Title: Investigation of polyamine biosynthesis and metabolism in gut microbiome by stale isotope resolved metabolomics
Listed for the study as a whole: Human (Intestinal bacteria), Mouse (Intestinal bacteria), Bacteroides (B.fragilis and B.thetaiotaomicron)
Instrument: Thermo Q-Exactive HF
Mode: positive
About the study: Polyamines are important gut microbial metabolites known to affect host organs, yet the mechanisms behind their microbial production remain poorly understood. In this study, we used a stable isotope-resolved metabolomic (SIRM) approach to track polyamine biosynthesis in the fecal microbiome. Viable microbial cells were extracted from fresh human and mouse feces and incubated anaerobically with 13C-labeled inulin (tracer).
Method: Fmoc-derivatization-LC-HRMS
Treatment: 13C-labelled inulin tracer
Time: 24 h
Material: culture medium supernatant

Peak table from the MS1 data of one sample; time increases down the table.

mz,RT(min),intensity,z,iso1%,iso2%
136.0214,3.00,1.7e6,-,-,-
184.0578,3.00,1.1e6,-,-,-
162.0759,3.01,2.7e6,-,-,-
143.1429,3.01,9.9e5,-,-,-
88.0398,3.01,9.8e5,-,-,-
81.0705,3.02,2.3e6,-,-,-
79.0548,3.03,1.9e6,-,-,-
135.1167,3.03,1.3e6,-,-,-
106.9922,3.03,5.4e5,-,-,-
108.0527,3.03,1.1e6,1,3,-
149.0447,3.03,6.2e5,-,-,-
130.1541,3.04,6.5e5,-,-,-
81.0704,3.04,2.5e6,-,-,-
120.0809,3.06,6.8e5,-,-,-
231.1124,3.07,6.8e5,-,-,-
79.0548,3.07,2.1e6,-,-,-
120.0237,3.07,9.9e5,-,-,-
152.0704,3.07,8.6e5,1,11,-
130.0079,3.08,8.8e5,-,-,-
121.1012,3.09,8.1e5,-,-,-
130.0499,3.10,2.2e6,-,-,-
91.0394,3.10,1.9e6,-,-,-
101.0965,3.10,1.6e6,-,-,-
80.0500,3.10,1.1e6,-,-,-
149.9773,3.10,6.8e5,-,-,-
249.1230,3.10,1.7e6,1,17,-
130.0080,3.10,8.0e5,-,-,-
298.1158,3.11,2.8e6,-,-,-
130.1541,3.12,5.7e5,-,-,-
136.0214,3.12,1.9e6,-,-,-
149.0447,3.12,5.8e5,-,-,-
81.0704,3.13,2.3e6,-,-,-
81.0705,3.15,2.2e6,-,-,-
79.0548,3.15,2.0e6,-,-,-
136.0214,3.15,1.7e6,-,-,-
183.1014,3.15,5.5e5,-,-,-
114.0916,3.16,2.4e6,-,-,-
81.0704,3.18,2.4e6,-,-,-
87.0445,3.18,6.3e5,-,-,-
227.1387,3.19,5.6e5,1,14,-
